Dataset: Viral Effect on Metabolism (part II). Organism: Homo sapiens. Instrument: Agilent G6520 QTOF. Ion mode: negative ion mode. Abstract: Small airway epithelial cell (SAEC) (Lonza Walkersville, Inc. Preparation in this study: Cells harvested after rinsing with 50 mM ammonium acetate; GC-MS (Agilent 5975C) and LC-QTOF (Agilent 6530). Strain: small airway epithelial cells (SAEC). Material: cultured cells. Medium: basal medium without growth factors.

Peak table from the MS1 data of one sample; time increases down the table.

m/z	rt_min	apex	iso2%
891.239	10.23	1.2e3	-
306.025	10.23	1.0e3	-
965.137	10.25	1.4e3	-
713.169	10.25	1.0e3	-
387.031	10.27	3.0e3	-
708.131	10.27	1.4e3	-
249.032	10.27	1.3e3	-
129.089	10.27	1.2e3	-
514.143	10.28	1.4e3	-
566.106	10.28	1.3e3	-
690.388	10.28	1.2e3	-
441.033	10.28	1.0e3	-
1182.264	10.28	1.0e3	-
662.176	10.30	2.6e3	-
715.244	10.30	1.8e3	-
989.182	10.30	1.6e3	-
595.138	10.30	1.2e3	-
219.081	10.30	1.0e3	-
318.036	10.30	9.8e2	-
743.177	10.32	3.6e3	-
417.069	10.32	1.9e3	-
506.082	10.32	1.6e3	-
405.136	10.32	1.2e3	-
305.072	10.34	3.1e3	-
663.170	10.34	1.8e3	-
537.157	10.34	1.3e3	-
277.086	10.34	1.2e3	-
1169.459	10.34	1.1e3	-
455.166	10.35	2.3e3	-
313.077	10.35	1.2e3	-
676.352	10.35	1.0e3	-
967.192	10.37	2.6e3	-
322.084	10.37	2.1e3	-
419.057	10.37	2.1e3	-
863.494	10.37	1.9e3	-
1021.331	10.37	1.5e3	-
975.322	10.37	1.3e3	-
947.216	10.37	1.1e3	-
799.226	10.37	1.1e3	-
953.343	10.39	1.6e3	-
